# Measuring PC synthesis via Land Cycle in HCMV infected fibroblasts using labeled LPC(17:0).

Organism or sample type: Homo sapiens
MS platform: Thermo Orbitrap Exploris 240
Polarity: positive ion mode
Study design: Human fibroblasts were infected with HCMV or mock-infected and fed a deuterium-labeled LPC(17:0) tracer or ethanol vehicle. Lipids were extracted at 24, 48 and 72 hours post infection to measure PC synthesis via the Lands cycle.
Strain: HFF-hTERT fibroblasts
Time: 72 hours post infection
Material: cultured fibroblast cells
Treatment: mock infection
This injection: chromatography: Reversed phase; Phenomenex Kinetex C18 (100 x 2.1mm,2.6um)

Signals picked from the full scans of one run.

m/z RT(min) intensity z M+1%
881.7920 13.09 8.8e4 1 75
937.8180 13.10 1.8e5 1 67
443.1847 13.10 4.8e4 - -
970.8788 13.12 1.2e5 1 74
1054.9727 13.12 4.8e4 1 75
922.9146 13.13 3.9e5 1 58
843.7762 13.13 2.6e5 1 54
565.5556 13.13 6.5e4 - -
661.4926 13.13 4.9e4 - -
551.5397 13.13 4.6e4 - -
838.8210 13.15 3.7e5 1 54
894.8473 13.15 2.2e5 1 67
978.9414 13.15 1.4e5 1 86
484.2752 13.15 5.1e4 - -
774.7115 13.16 7.5e4 - -
858.8050 13.16 5.2e4 - -
998.9460 13.16 5.0e4 - -
914.8522 13.19 6.5e4 - -
864.8367 13.21 2.8e5 1 64
869.7919 13.21 1.6e5 1 61
1004.9567 13.21 1.1e5 1 76
958.8789 13.23 4.4e5 1 74
948.9307 13.23 2.9e5 1 60
1042.9724 13.23 2.0e5 1 68
920.8627 13.23 1.8e5 1 67
963.8344 13.23 8.4e4 1 81
1378.1337 13.23 6.1e4 - -
1373.1780 13.24 2.0e5 1 102
729.6514 13.24 1.5e5 1 44
808.7897 13.24 1.3e5 1 53
369.3515 13.24 1.1e5 - -
724.6961 13.24 1.1e5 1 43
1457.2716 13.24 8.7e4 1 109
1054.7964 13.24 8.0e4 2 196
895.7561 13.27 6.8e4 - -
902.8519 13.28 6.0e4 - -
1459.2835 13.28 5.5e4 - -
986.9446 13.28 4.3e4 - -
946.8789 13.30 1.9e5 1 66
1030.9727 13.30 1.0e5 1 52
974.9461 13.30 8.2e4 1 61
903.8554 13.30 5.5e4 - -
890.8522 13.31 9.8e4 1 52
1068.9888 13.31 6.1e4 1 82
895.8077 13.32 5.1e4 - -
852.8365 13.34 2.1e5 1 57
857.7919 13.34 1.4e5 1 54
750.7117 13.34 8.2e4 1 51
755.6672 13.34 6.5e4 1 63
936.9301 13.35 2.1e5 1 62
913.8182 13.35 1.9e5 1 64
1375.1910 13.35 1.4e5 1 82
978.9422 13.35 9.5e4 1 97
950.9098 13.35 9.4e4 1 80
834.8054 13.35 6.9e4 - -
1379.1371 13.35 5.1e4 - -
565.5560 13.35 5.0e4 - -
1460.2893 13.36 5.5e4 - -
973.8980 13.38 9.9e4 - -
1056.9885 13.38 4.9e4 1 84
962.9457 13.41 7.3e4 1 66
1010.9097 13.41 4.5e4 - -
934.8787 13.42 2.3e5 1 80
1018.9726 13.42 1.4e5 1 81
878.8524 13.42 1.0e5 1 53
883.8074 13.42 6.7e4 1 53
1091.3053 13.42 6.3e4 2 150
939.8342 13.42 6.1e4 - -
776.7272 13.47 1.7e5 1 65
781.6827 13.47 1.0e5 1 53
860.8207 13.47 9.8e4 1 87
1044.9881 13.52 2.0e5 1 74
988.9616 13.52 6.1e4 1 82
909.8230 13.52 4.3e4 - -
1402.2129 13.53 1.7e5 - -
1071.0044 13.53 1.1e5 1 84
950.9457 13.53 9.6e4 - -
965.8498 13.53 8.6e4 - -
1485.3017 13.53 8.3e4 1 83
922.8784 13.53 6.7e4 1 76
904.8674 13.53 6.4e4 1 63
955.8511 13.53 5.8e4 - -
1030.9726 13.53 5.3e4 - -
866.8524 13.54 7.3e4 1 71
1128.8154 13.56 8.6e4 2 165
1401.2095 13.57 1.4e5 - -
1406.1642 13.57 5.2e4 1 82
1403.2215 13.61 1.3e5 - -
922.8570 13.61 8.5e4 - -
976.9617 13.61 4.8e4 - -
892.8680 13.63 6.1e4 1 60
974.9102 13.65 7.9e4 1 93
1487.3142 13.65 5.5e4 - -
1404.2270 13.67 1.0e5 - -
757.6825 13.68 3.0e5 1 60
752.7271 13.68 2.7e5 1 63
836.8207 13.68 2.7e5 1 76
369.3515 13.68 2.2e5 1 29
948.8729 13.68 1.2e5 1 50
773.6568 13.68 7.5e4 1 54
918.8832 13.68 5.2e4 1 62
822.8055 13.68 4.9e4 - -
1408.1761 13.68 4.6e4 - -
504.3127 13.69 5.0e4 - -
1032.9666 13.69 5.0e4 1 66
1012.9253 13.69 4.6e4 - -
1488.3204 13.71 4.4e4 - -
1165.8250 13.72 7.2e4 2 169
1405.2313 13.72 5.5e4 - -
936.8947 13.73 8.0e4 1 82
778.7426 13.76 7.7e4 1 67
862.8363 13.76 7.5e4 1 71
783.6985 13.76 6.2e4 - -
963.9136 13.78 1.2e5 1 33
1047.0038 13.79 6.9e4 - -
906.8831 13.79 4.7e4 - -
962.9106 13.82 1.5e5 - -
904.8319 13.82 1.2e5 - -
1430.2438 13.83 9.6e4 - -
1513.3334 13.83 4.3e4 - -
989.9293 13.84 1.5e5 - -
1074.0234 13.86 6.6e4 - -
1202.8337 13.86 5.8e4 2 176
993.8808 13.86 4.3e4 - -
988.9263 13.90 2.2e5 - -
1429.2400 13.90 1.1e5 - -
1073.0201 13.90 1.1e5 - -
1431.2518 13.90 9.6e4 - -
1015.9443 13.90 5.0e4 - -
1014.9412 13.90 4.5e4 - -
1514.3369 13.90 4.4e4 - -
484.2751 13.93 4.8e4 - -
1432.2580 13.98 6.8e4 - -
1240.3443 14.00 1.1e5 2 97
838.7846 14.00 4.5e4 - -
1515.3465 14.01 5.2e4 - -
946.9152 14.05 5.0e4 - -
369.3515 14.08 1.4e5 - -
838.8363 14.08 7.7e4 - -
759.6981 14.08 7.3e4 - -
785.7137 14.09 1.9e5 1 66
546.3596 14.09 7.1e4 - -
864.8518 14.10 2.1e5 1 69
780.7583 14.10 1.8e5 1 58
1276.8537 14.13 5.1e4 2 222
990.9411 14.16 6.9e4 1 53
878.8157 14.20 8.6e4 - -
1016.9566 14.21 4.3e4 1 76
878.8161 14.26 9.7e4 - -
1314.3620 14.26 8.3e4 2 133
1457.2713 14.26 6.0e4 1 117
443.2312 14.30 4.3e4 - -
1351.3728 14.37 1.1e5 2 110
492.4254 14.38 8.4e4 - -
907.2585 14.45 4.4e4 - -
1281.0519 14.46 9.2e4 1 101
443.1847 14.47 4.5e4 - -
688.1972 14.49 4.5e4 - -
429.0887 14.49 4.3e4 - -
1485.3025 14.53 4.6e4 1 128
570.4574 14.53 4.4e4 - -
430.2587 14.53 4.3e4 - -
1425.3910 14.60 7.5e4 2 143
763.7279 14.60 4.7e4 - -
1462.9001 14.69 1.0e5 1 91
1463.3994 14.71 8.8e4 2 107
1263.1864 14.71 5.8e4 1 108
1465.3998 14.71 5.7e4 - -
904.8318 14.72 9.3e4 - -
1500.4087 14.80 1.0e5 1 49
1500.9082 14.80 6.7e4 1 106
1499.4110 14.80 6.5e4 - -
665.5692 14.80 6.4e4 - -
497.3815 14.82 1.2e5 - -
1536.9202 14.90 7.6e4 1 85
1537.4194 14.90 6.3e4 2 102
535.1525 14.91 4.6e4 - -
1573.9283 15.01 5.7e4 2 113
517.4466 15.04 1.1e5 - -
452.3217 15.06 5.1e4 - -
1612.4364 15.08 8.6e4 - -
1610.9365 15.08 6.1e4 1 125
394.3469 15.08 4.4e4 - -
908.8624 15.08 4.4e4 - -
349.2588 15.09 5.0e4 - -
904.8320 15.13 7.9e4 - -
399.3379 15.13 4.6e4 - -
1331.2498 15.15 1.1e5 1 119
503.1075 15.15 4.9e4 - -
1647.9483 15.16 5.4e4 2 118
731.6155 15.16 4.9e4 - -
495.2717 15.22 4.3e4 - -
499.4359 15.24 4.3e4 - -
1685.4557 15.26 6.3e4 2 117
762.2161 15.34 5.1e4 - -
660.5922 15.38 4.3e4 - -
461.2897 15.42 4.6e4 - -
1797.4834 15.49 4.9e4 - -
962.9078 15.52 5.2e4 - -
363.1566 15.54 1.7e5 - -
1399.3119 15.54 4.3e4 1 115
485.3877 15.56 4.4e4 - -
489.3127 15.59 4.3e4 - -
878.8162 15.60 7.9e4 - -
904.8316 15.68 8.3e4 - -
482.4284 15.68 5.8e4 - -
962.9090 15.68 5.5e4 - -
299.0616 15.68 5.5e4 - -
966.8473 15.68 5.2e4 - -
918.8469 15.68 4.7e4 - -
762.2169 15.72 4.3e4 - -
540.5349 15.74 4.5e4 - -
212.2009 15.78 4.5e4 - -
705.5182 15.79 4.8e4 - -
511.3972 15.79 4.5e4 - -
684.5895 15.80 5.3e4 - -
700.2515 15.82 5.6e4 - -
447.3468 15.82 5.3e4 - -
429.0886 15.82 5.1e4 - -
452.3217 15.83 4.5e4 - -
258.2701 15.90 8.4e4 - -
613.1811 15.90 4.4e4 - -
509.2121 15.91 4.7e4 - -
878.8161 15.96 7.3e4 - -
341.3049 15.96 4.8e4 - -
786.4929 16.04 4.7e4 - -
647.2976 16.04 4.6e4 - -
559.4930 16.08 7.4e4 - -
593.4658 16.09 5.7e4 - -
690.4993 16.11 4.7e4 - -
748.5409 16.15 4.4e4 - -
684.6131 16.17 3.2e5 - -
782.7224 16.17 2.4e5 - -
630.4784 16.17 1.9e5 - -
750.5577 16.17 1.6e5 - -
674.5043 16.17 1.3e5 - -
904.8310 16.17 1.3e5 1 50
878.8166 16.17 1.1e5 - -
642.3422 16.17 1.1e5 - -
849.7722 16.17 8.3e4 - -
962.9094 16.17 8.3e4 - -
445.2697 16.17 7.9e4 - -
930.8471 16.17 7.6e4 - -
945.8663 16.17 7.3e4 - -
979.8504 16.17 7.1e4 - -
838.7845 16.17 6.7e4 - -
741.6792 16.17 6.3e4 - -
681.4830 16.17 6.2e4 - -
947.8818 16.17 6.0e4 - -
573.4916 16.17 5.8e4 - -
989.9285 16.17 5.8e4 - -
966.8475 16.17 5.3e4 - -
968.8627 16.17 5.1e4 - -
943.8506 16.17 5.1e4 - -
660.5920 16.17 5.0e4 - -
940.8319 16.17 5.0e4 - -
908.8625 16.17 4.6e4 - -
762.5568 16.17 4.6e4 - -
452.3218 16.17 4.5e4 - -
621.4970 16.31 4.9e4 - -
613.5146 16.31 4.7e4 - -
878.8157 16.45 8.0e4 - -
461.2897 16.48 4.3e4 - -
430.2587 16.49 4.5e4 - -
446.2900 16.49 4.4e4 - -
762.2164 16.52 4.3e4 - -
518.4499 16.53 4.5e4 - -
508.1917 16.56 4.4e4 - -
596.3580 16.57 4.3e4 - -
390.2275 16.59 4.5e4 - -
499.4358 16.65 4.3e4 - -
626.2330 16.67 4.4e4 - -
394.1780 16.68 5.5e4 - -
565.4344 16.68 4.8e4 - -
491.2311 16.70 6.0e4 - -
330.3365 16.70 5.0e4 - -
449.1546 16.71 5.0e4 - -
467.1652 16.72 1.1e5 1 25
282.2790 16.72 6.6e4 - -
726.4359 16.72 5.1e4 - -
661.4923 16.81 5.3e4 - -
364.1600 16.81 4.6e4 - -
509.2121 16.82 4.7e4 - -
417.1439 16.85 7.7e4 - -
878.7276 16.87 4.6e4 - -
613.1809 16.91 4.4e4 - -
526.4312 16.91 4.3e4 - -
493.2584 16.93 7.6e4 - -
428.1760 16.96 9.8e4 - -
878.8165 16.96 8.4e4 - -
643.3456 16.96 4.6e4 - -
469.2196 16.97 2.1e5 - -
413.1931 16.98 4.6e4 - -
425.1360 17.02 4.5e4 - -
277.1797 17.04 6.0e4 - -
409.1621 17.05 1.6e5 - -
424.2175 17.07 1.7e5 - -
773.3650 17.07 5.3e4 - -
962.9088 17.08 5.3e4 - -
453.2247 17.09 2.2e5 - -
784.7289 17.13 4.3e4 - -
757.3549 17.15 5.1e4 - -
378.1992 17.15 4.3e4 - -
483.2716 17.16 4.4e5 - -
420.2461 17.18 5.8e4 - -
763.7278 17.19 4.4e4 - -
279.1590 17.20 1.8e5 - -
725.3654 17.22 1.4e5 - -
396.3472 17.22 5.1e4 - -
574.3161 17.23 6.9e4 - -
663.6113 17.23 6.5e4 - -
906.2577 17.23 5.9e4 - -
970.8783 17.23 5.7e4 - -
966.8473 17.23 4.4e4 - -
962.9101 17.26 5.6e4 - -
442.2280 17.27 4.0e5 - -
666.3115 17.30 5.7e4 - -
521.3665 17.31 1.7e5 - -
751.5610 17.31 8.8e4 - -
471.2141 17.33 2.8e5 - -
484.2750 17.33 8.9e4 - -
988.9231 17.33 5.8e4 - -
484.1553 17.34 2.0e5 - -
355.0698 17.34 5.0e4 - -
495.2716 17.34 4.5e4 - -
459.1334 17.34 4.3e4 - -
470.2229 17.37 6.5e4 - -
904.8316 17.38 8.7e4 - -
401.1845 17.38 7.2e4 - -
878.8140 17.39 7.0e4 - -
579.2714 17.39 6.4e4 - -
906.8474 17.41 4.6e4 - -
726.4358 17.41 4.5e4 - -
503.3559 17.44 1.4e5 - -
442.2951 17.44 1.3e5 - -
526.2023 17.44 1.2e5 - -
225.1961 17.44 9.6e4 - -
321.2635 17.44 4.4e4 - -
359.2046 17.45 2.6e5 - -
551.3561 17.45 9.7e4 - -
381.2975 17.45 8.7e4 - -
436.2330 17.45 5.0e4 - -
688.1967 17.45 4.9e4 - -
794.4464 17.45 4.3e4 - -
700.6354 17.46 1.2e5 - -
973.8975 17.48 4.7e4 - -
740.6757 17.49 9.4e4 - -
517.2195 17.49 7.8e4 - -
696.6131 17.49 4.3e4 - -
410.1655 17.50 4.4e4 - -
339.1542 17.52 4.3e4 - -
490.2280 17.53 2.5e5 - -
441.1883 17.53 6.6e4 - -
295.1903 17.55 5.2e4 - -
427.1726 17.56 3.1e5 - -
472.2174 17.56 9.5e4 - -
536.3370 17.56 6.1e4 - -
702.3995 17.57 7.8e4 - -
962.9086 17.60 6.4e4 - -
720.4100 17.61 7.6e4 - -
762.4567 17.61 5.8e4 1 56
499.4033 17.61 5.3e4 - -
437.2726 17.63 2.4e5 1 15
465.2675 17.63 5.3e4 - -
542.1139 17.63 4.5e4 - -
811.7569 17.64 6.0e4 - -
410.3476 17.67 8.4e4 - -
611.4133 17.67 6.4e4 - -
212.2009 17.68 5.0e4 - -
364.1600 17.68 4.9e4 - -
521.4393 17.68 4.9e4 - -
448.2693 17.70 1.2e5 - -
665.3081 17.70 1.1e5 - -
467.2621 17.70 9.5e4 - -
258.2701 17.70 9.0e4 - -
904.8313 17.70 8.0e4 - -
963.9130 17.71 5.1e4 - -
423.2205 17.72 5.5e4 - -
465.3767 17.72 4.7e4 - -
393.2912 17.74 1.0e5 - -
568.3630 17.75 4.3e5 - -
485.2725 17.75 1.9e5 1 24
457.1363 17.75 1.1e5 - -
713.6478 17.75 8.9e4 - -
396.2290 17.75 4.8e4 - -
683.3184 17.76 1.8e5 1 50
610.4099 17.76 1.3e5 - -
488.3006 17.76 8.2e4 - -
466.1448 17.76 7.0e4 - -
766.5799 17.76 6.0e4 - -
643.3455 17.76 4.9e4 - -
955.8508 17.76 4.4e4 - -
678.3631 17.78 7.4e4 - -
767.4120 17.78 5.7e4 1 63
568.2491 17.78 5.0e4 - -
520.3632 17.82 4.4e5 - -
419.2621 17.82 1.7e5 - -
904.8326 17.82 8.1e4 - -
726.3688 17.82 7.7e4 - -
377.2152 17.83 2.6e5 - -
